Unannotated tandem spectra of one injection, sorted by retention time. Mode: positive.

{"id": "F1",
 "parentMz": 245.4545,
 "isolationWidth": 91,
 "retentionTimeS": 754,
 "peakList": [[281.0484,21],[279.1586,29],[273.9517,26],[273.1643,11],[271.9536,87],[271.1863,9],[269.9554,100],[267.0630,9],[240.9108,12],[239.0878,21],[238.9149,14],[235.1657,9],[230.8871,12],[223.9848,28],[223.0608,38],[221.1495,10],[219.8936,9],[217.1017,20],[214.9142,21],[208.9415,10],[207.0292,17],[205.0824,19],[201.0049,9],[190.9369,15],[182.9583,36],[181.0239,9],[149.0201,25],[137.9610,9]]}

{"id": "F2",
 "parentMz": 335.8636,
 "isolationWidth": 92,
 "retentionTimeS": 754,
 "peakList": [[371.3137,8],[371.0962,9],[362.8812,8],[360.8845,14],[358.8890,13],[355.0641,11],[351.2104,12],[345.2712,16],[335.2131,9],[333.1994,10],[313.9025,17],[309.2039,7],[308.0874,14],[302.1425,11],[301.1387,67],[300.8724,10],[299.0693,31],[298.0794,25],[297.8751,6],[297.0791,64],[293.2031,9],[283.0432,17],[282.0499,27],[281.0483,100],[272.8763,11],[258.8576,10],[254.8653,6],[214.9129,9]]}

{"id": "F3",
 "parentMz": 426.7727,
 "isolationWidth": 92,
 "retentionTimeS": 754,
 "peakList": [[467.7995,24],[459.8087,23],[453.7838,28],[451.7854,35],[449.7850,100],[447.7916,28],[446.7959,31],[445.7908,71],[443.7954,30],[442.7977,43],[441.8026,96],[432.8803,24],[430.8831,23],[428.8914,23],[425.2089,36],[421.3244,38],[401.2245,24],[399.3426,31],[393.2912,29],[391.2877,24],[388.2772,24],[385.2362,28],[382.7879,25],[375.7905,25],[371.7911,52],[369.8061,25],[214.9149,25],[129.0514,23]]}

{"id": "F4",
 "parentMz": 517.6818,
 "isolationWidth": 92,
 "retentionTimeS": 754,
 "peakList": [[487.8191,6],[486.8164,10],[484.8299,5],[483.8246,10],[482.8226,13],[467.7979,4],[463.8030,12],[461.8097,6],[460.8124,7],[459.8073,13],[451.7911,4],[450.7886,7],[449.7873,36],[447.7911,16],[446.7922,25],[445.7913,88],[444.7985,6],[443.7982,28],[442.8000,37],[441.7976,100],[440.8078,4],[439.7993,17],[417.7938,5],[413.8011,6],[404.7876,11],[372.7939,9],[371.7935,25],[369.7985,5]]}

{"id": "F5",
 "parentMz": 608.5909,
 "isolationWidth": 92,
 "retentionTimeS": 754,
 "peakList": [[610.1805,32],[595.3862,50],[575.3968,35],[574.4238,30],[573.4110,65],[565.6818,34],[563.6228,27],[562.7263,32],[561.6915,32],[554.6388,27],[550.7376,39],[540.6203,31],[539.7422,31],[539.6674,46],[537.7200,41],[535.7260,27],[529.1937,27],[527.7388,29],[516.7051,31],[513.6900,30],[505.7661,37],[497.7351,33],[493.8221,30],[480.7603,38],[476.6980,36],[458.2537,29],[442.7950,28],[355.0663,100]]}

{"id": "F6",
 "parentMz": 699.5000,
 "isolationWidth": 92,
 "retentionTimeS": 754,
 "peakList": [[709.3825,51],[665.7774,56],[660.6597,62],[659.5773,56],[642.6489,55],[624.6242,66],[622.7010,72],[612.6375,57],[608.6655,59],[604.7152,83],[603.7244,53],[602.6931,71],[602.6310,59],[599.6642,50],[598.6630,100],[591.6733,82],[585.6835,52],[583.6184,58],[572.6038,52],[563.6128,51],[557.6334,88],[553.7229,62],[549.7112,59],[547.6324,73],[542.6641,59],[518.7078,77],[509.5527,65],[488.7218,58]]}

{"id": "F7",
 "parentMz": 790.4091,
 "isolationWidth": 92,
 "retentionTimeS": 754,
 "peakList": [[772.6438,65],[749.6952,50],[739.5665,71],[691.5880,51],[686.7231,95],[686.6061,54],[676.7275,54],[671.5297,61],[662.6285,50],[661.6203,50],[659.6097,100],[654.7684,60],[650.6413,50],[645.6304,86],[644.6584,92],[636.6125,52],[630.7053,85],[626.6066,78],[623.6091,91],[622.7057,58],[617.6689,58],[616.7321,52],[615.6691,87],[610.6230,51],[594.6713,82],[592.6337,76],[577.7165,56],[226.9477,53]]}

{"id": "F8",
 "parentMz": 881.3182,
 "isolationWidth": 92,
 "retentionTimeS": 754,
 "peakList": [[922.0177,52],[813.4912,57],[811.5037,73],[804.5116,56],[800.8014,72],[793.5748,72],[773.4755,59],[766.5648,75],[752.5029,62],[745.6368,70],[745.5799,50],[744.5100,62],[743.6243,70],[735.5613,50],[734.5688,100],[718.6817,61],[704.5897,90],[697.5450,45],[680.5163,52],[676.6509,44],[675.6886,52],[674.5980,59],[664.6310,59],[648.6362,69],[646.7211,87],[635.7181,50],[591.7050,62],[581.7640,48]]}

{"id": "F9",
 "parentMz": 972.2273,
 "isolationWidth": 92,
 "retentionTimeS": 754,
 "peakList": [[1038.4526,47],[1025.4371,46],[863.5457,76],[844.5896,76],[844.4774,67],[835.5674,67],[834.4980,58],[832.4546,100],[827.5751,83],[812.4341,58],[809.4706,58],[804.4598,74],[794.7482,49],[794.4843,49],[792.4810,49],[788.6234,65],[784.4799,65],[783.5185,81],[772.6048,48],[764.6370,88],[759.6102,56],[755.5582,87],[753.5955,56],[729.5728,47],[722.6195,54],[703.5743,46],[630.6063,44],[618.5959,57]]}

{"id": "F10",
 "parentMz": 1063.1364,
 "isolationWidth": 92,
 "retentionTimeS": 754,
 "peakList": [[981.3895,41],[948.5102,64],[940.5082,40],[924.4650,64],[915.5260,71],[897.5743,39],[886.6682,39],[886.4505,62],[877.5710,46],[870.4733,39],[865.3864,100],[864.5479,46],[860.4214,77],[853.4736,69],[850.9174,38],[847.6024,61],[845.5878,38],[844.5427,46],[838.5071,38],[837.3993,38],[836.4222,57],[826.5997,45],[826.4766,38],[809.5266,52],[802.6266,44],[794.6038,66],[787.0368,51],[776.5594,58]]}

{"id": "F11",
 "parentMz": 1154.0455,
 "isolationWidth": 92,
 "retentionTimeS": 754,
 "peakList": [[1074.5359,39],[1032.5032,38],[1023.7559,46],[1014.2653,46],[993.4370,45],[986.3959,75],[971.5107,45],[968.4188,45],[964.4741,52],[963.4426,100],[939.3624,44],[916.6797,43],[913.5936,43],[911.6005,50],[902.5312,65],[900.4692,72],[896.5103,50],[891.4868,57],[884.5388,53],[870.3853,42],[857.4621,63],[855.5738,42],[853.5630,63],[817.4857,51],[803.4942,41],[783.4929,40],[767.4684,50],[763.5633,59]]}

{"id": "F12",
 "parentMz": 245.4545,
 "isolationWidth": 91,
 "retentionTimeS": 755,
 "peakList": [[281.0464,26],[279.1541,39],[275.8842,9],[273.9498,19],[273.1632,15],[271.9531,83],[271.1851,14],[269.9552,100],[267.0587,11],[240.9130,10],[239.0854,20],[235.1652,9],[230.8858,13],[225.0513,9],[224.0610,10],[223.9840,29],[223.0599,44],[221.1492,12],[217.1035,25],[215.1198,13],[214.9138,23],[208.9423,10],[207.0292,17],[205.0830,24],[190.9377,15],[182.9582,35],[149.0206,32],[137.9612,10]]}

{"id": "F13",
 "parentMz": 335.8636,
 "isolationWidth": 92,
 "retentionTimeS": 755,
 "peakList": [[371.3100,9],[371.0961,10],[362.8848,7],[360.8823,18],[358.8868,9],[355.0674,9],[351.2081,11],[345.2744,9],[341.0876,6],[335.2152,10],[333.2008,6],[313.9019,14],[309.2008,7],[308.0872,7],[302.1394,8],[301.1373,50],[300.8674,6],[299.8813,6],[299.0675,24],[298.0795,18],[297.0780,69],[283.0440,17],[282.0480,25],[281.0471,100],[272.8720,9],[258.8571,8],[230.8901,6],[214.9140,6]]}

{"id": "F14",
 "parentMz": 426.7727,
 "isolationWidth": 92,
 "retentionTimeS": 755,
 "peakList": [[467.7907,23],[453.7780,24],[449.7845,100],[445.7893,67],[445.1111,21],[443.7989,25],[441.7979,69],[433.3084,30],[432.8802,32],[430.8778,21],[429.0847,29],[428.8797,23],[425.2072,20],[422.8739,22],[421.3211,42],[413.2598,24],[403.2276,21],[399.3429,38],[393.7952,26],[393.2909,40],[388.2769,34],[385.2203,25],[372.7980,27],[371.7889,58],[320.9128,29],[255.1913,31],[214.9131,29],[149.0215,22]]}

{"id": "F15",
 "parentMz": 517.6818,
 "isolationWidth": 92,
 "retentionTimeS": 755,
 "peakList": [[487.8154,4],[486.8230,11],[483.8313,8],[482.8239,13],[467.7995,4],[463.8041,14],[461.8073,6],[460.8060,7],[459.8099,17],[458.8223,4],[450.7856,8],[449.7843,32],[447.7958,13],[446.7910,25],[445.7921,80],[444.7987,7],[443.7957,30],[442.7972,36],[441.7955,100],[439.8041,14],[415.7956,5],[413.7987,7],[404.7865,11],[399.7872,4],[372.7938,5],[371.7883,25],[369.7987,6],[367.7933,7]]}

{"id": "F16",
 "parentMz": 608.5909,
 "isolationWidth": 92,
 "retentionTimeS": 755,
 "peakList": [[615.1228,71],[607.6756,73],[607.2737,50],[600.7051,72],[581.6958,71],[574.4133,76],[573.7523,54],[566.7399,87],[566.0330,53],[564.6971,63],[561.7451,51],[559.8961,58],[526.7271,56],[518.7339,51],[513.6266,55],[503.6973,57],[498.7465,100],[487.7199,61],[485.7153,54],[472.7270,71],[468.7546,57],[463.6870,50],[448.7111,52],[445.7876,52],[441.7940,51],[412.8061,70],[356.0645,61],[355.0630,88]]}

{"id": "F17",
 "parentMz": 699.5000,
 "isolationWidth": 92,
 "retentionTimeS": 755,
 "peakList": [[697.7122,61],[645.6236,65],[630.6804,61],[609.7144,79],[607.6277,95],[602.5521,82],[600.6346,63],[595.6623,72],[593.6538,69],[593.6032,75],[591.7778,88],[583.6340,87],[580.6610,62],[578.6708,62],[576.6842,65],[574.7805,74],[570.6617,65],[569.7484,74],[563.7668,67],[563.6968,64],[558.7709,91],[556.6541,97],[554.6236,100],[534.8077,60],[532.8251,77],[522.7070,71],[512.7139,70],[476.7380,67]]}

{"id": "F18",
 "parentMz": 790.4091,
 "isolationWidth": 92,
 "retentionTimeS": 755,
 "peakList": [[722.6575,96],[715.5529,64],[710.6307,70],[703.1294,56],[700.6199,49],[684.0653,55],[682.0906,69],[676.7242,62],[676.6182,51],[672.9628,51],[669.5717,61],[666.6567,68],[660.7394,54],[656.6539,51],[648.5691,54],[638.9927,50],[638.6147,100],[633.6195,66],[630.6640,79],[624.5977,92],[620.6606,53],[619.6865,59],[607.6598,91],[606.6700,65],[600.6721,52],[596.6539,77],[593.6526,55],[546.6522,49]]}

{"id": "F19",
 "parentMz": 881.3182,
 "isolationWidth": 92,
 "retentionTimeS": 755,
 "peakList": [[922.0139,49],[801.5011,57],[792.4498,51],[791.5823,40],[791.5388,45],[788.5565,43],[779.6121,39],[758.5308,44],[756.5208,44],[750.6876,58],[746.5714,44],[717.6114,100],[716.5739,43],[713.5577,59],[708.6086,40],[707.7547,43],[706.5652,64],[704.4911,40],[703.6862,48],[702.6226,45],[699.5587,59],[692.7133,40],[680.5931,58],[664.6077,57],[645.7021,51],[632.6068,48],[586.7136,39],[432.7072,42]]}

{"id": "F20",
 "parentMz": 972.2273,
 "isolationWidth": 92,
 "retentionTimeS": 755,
 "peakList": [[979.6413,42],[926.5090,48],[895.5096,71],[878.4667,63],[850.5255,70],[845.5692,46],[832.5175,54],[830.4623,84],[823.4695,76],[808.5739,45],[802.5173,45],[797.5449,56],[796.4894,60],[795.4876,90],[792.6028,67],[790.5375,56],[779.5396,74],[778.5266,100],[775.5038,44],[764.5980,55],[763.5305,51],[741.8103,58],[732.5331,57],[726.6040,43],[713.5794,64],[710.6042,42],[655.6574,51],[640.7388,54]]}

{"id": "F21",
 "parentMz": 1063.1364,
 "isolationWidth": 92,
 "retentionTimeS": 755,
 "peakList": [[932.5253,67],[920.4704,88],[917.4583,83],[915.6854,99],[913.4683,99],[882.5288,76],[864.5417,86],[854.6187,85],[853.3301,85],[848.5963,74],[846.5070,79],[843.5432,79],[840.3809,95],[836.6175,100],[828.5535,63],[814.5050,62],[812.5623,62],[811.4598,78],[803.4187,93],[795.5427,62],[791.5151,82],[784.5942,92],[765.7615,60],[765.4993,76],[762.6227,75],[759.6664,90],[741.6076,59],[719.5575,59]]}

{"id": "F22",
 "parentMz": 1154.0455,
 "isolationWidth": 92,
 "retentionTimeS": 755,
 "peakList": [[1082.4962,86],[1022.5654,75],[1016.3639,100],[1011.4047,75],[1005.4042,66],[985.4191,62],[977.2977,57],[970.4153,90],[951.4818,48],[935.4736,48],[933.5095,72],[931.4597,60],[931.3868,80],[915.6534,47],[911.4550,47],[909.4319,55],[904.4371,55],[894.5684,78],[892.5387,62],[888.5635,58],[879.4941,70],[876.5912,46],[848.5451,46],[848.4653,53],[796.4622,59],[793.5334,74],[734.6609,57],[686.6462,48]]}

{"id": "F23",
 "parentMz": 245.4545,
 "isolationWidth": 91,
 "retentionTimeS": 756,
 "peakList": [[281.0478,17],[279.1555,23],[273.9507,20],[273.1634,9],[271.9537,84],[271.1853,9],[269.9550,100],[240.9107,12],[239.0852,21],[238.9114,11],[235.1641,8],[230.8890,12],[223.9867,26],[223.0602,34],[221.1509,10],[217.1028,21],[214.9144,18],[214.2504,8],[208.9415,11],[207.0308,15],[205.0820,16],[201.0052,9],[190.9341,15],[182.9584,34],[181.0222,10],[155.0001,10],[149.0189,27],[137.9609,10]]}

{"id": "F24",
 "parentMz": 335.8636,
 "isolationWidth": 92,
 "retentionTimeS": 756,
 "peakList": [[371.0986,10],[362.8793,6],[360.8858,15],[358.8870,14],[356.0632,5],[355.0670,10],[351.2078,11],[345.2686,7],[343.2239,6],[341.8989,6],[335.2131,9],[333.1978,11],[313.9010,18],[309.2008,5],[308.0867,13],[302.1411,8],[301.1367,53],[300.8709,5],[299.0638,21],[298.0793,17],[297.0791,59],[293.2111,5],[283.0457,17],[282.0464,22],[281.0472,100],[272.8742,7],[258.8591,5],[214.9153,6]]}

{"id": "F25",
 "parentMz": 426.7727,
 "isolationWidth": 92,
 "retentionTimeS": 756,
 "peakList": [[464.7973,32],[459.7936,28],[449.7862,100],[446.7990,34],[445.7946,74],[445.1135,37],[443.7910,32],[442.7946,30],[441.7941,73],[430.8888,28],[429.0832,39],[425.2104,24],[421.3230,37],[417.7882,24],[414.8123,29],[404.7865,45],[403.1392,26],[401.2349,30],[399.3439,32],[393.2953,50],[392.8185,24],[390.2946,28],[389.7995,37],[384.8227,28],[371.7899,75],[367.7948,24],[341.0174,39],[320.9180,32]]}

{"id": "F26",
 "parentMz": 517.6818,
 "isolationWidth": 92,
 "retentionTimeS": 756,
 "peakList": [[487.8243,6],[486.8206,11],[483.8266,8],[482.8253,15],[464.8035,6],[463.8028,13],[461.8038,4],[460.8111,8],[459.8094,18],[453.7831,6],[451.7832,5],[450.7887,6],[449.7849,32],[447.7904,17],[446.7914,26],[445.7920,84],[444.7979,8],[443.7988,28],[442.8000,44],[441.7972,100],[439.7993,13],[413.8011,4],[405.7853,4],[404.7852,11],[400.7866,5],[372.7909,7],[371.7915,20],[359.7909,4]]}

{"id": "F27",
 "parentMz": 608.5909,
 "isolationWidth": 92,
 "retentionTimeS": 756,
 "peakList": [[615.1368,76],[607.2527,43],[595.3845,100],[573.4186,46],[562.7568,46],[562.7196,60],[560.7108,41],[558.7286,58],[554.7294,53],[553.7111,51],[544.7473,55],[539.6722,61],[537.7131,40],[534.7075,56],[516.7552,50],[514.6871,40],[507.7694,49],[507.6951,47],[502.7148,43],[497.6634,51],[487.2014,42],[485.8077,54],[474.7117,65],[456.7674,73],[445.8111,96],[356.0620,39],[355.0668,94],[214.9172,54]]}

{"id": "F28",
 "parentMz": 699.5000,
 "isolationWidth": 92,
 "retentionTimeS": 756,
 "peakList": [[657.6652,79],[656.7526,51],[650.5553,50],[643.6674,56],[635.6921,66],[619.6520,49],[615.6685,49],[608.6898,49],[601.6764,65],[600.6813,56],[591.6787,56],[588.6044,53],[587.9201,48],[580.6647,48],[575.1572,53],[574.7262,89],[559.6422,78],[554.6506,52],[551.7253,57],[547.7227,51],[545.7317,62],[540.7737,46],[529.7443,58],[522.7502,55],[496.7738,66],[429.0822,100],[355.0715,62],[288.9157,56]]}

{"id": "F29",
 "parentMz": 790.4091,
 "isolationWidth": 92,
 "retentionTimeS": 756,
 "peakList": [[997.4468,44],[718.6722,67],[717.7200,74],[712.6144,100],[685.6178,51],[674.6193,72],[672.8004,65],[672.6737,50],[669.7112,50],[668.6758,50],[658.6650,50],[654.6703,64],[639.6156,49],[638.6942,56],[632.6748,56],[624.7043,49],[621.7117,48],[618.1960,48],[608.6266,55],[605.6837,65],[597.6295,51],[581.6522,67],[558.8916,49],[551.6252,52],[548.7470,68],[520.7119,57],[516.7712,47],[508.7985,44]]}

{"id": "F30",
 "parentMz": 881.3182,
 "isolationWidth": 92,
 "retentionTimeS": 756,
 "peakList": [[922.0009,52],[809.7662,61],[794.6561,88],[777.6133,56],[774.4952,59],[754.6387,55],[754.5364,94],[750.5682,55],[749.6721,55],[748.6438,62],[742.4528,70],[737.6104,62],[730.6147,54],[730.5900,100],[716.5748,61],[703.7210,53],[702.5967,53],[693.6614,52],[689.7296,60],[683.6243,52],[682.5591,67],[681.6227,52],[667.5197,59],[657.7030,55],[635.6078,65],[614.6970,56],[504.8164,51],[216.9165,50]]}

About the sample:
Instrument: TripleTOF 6600
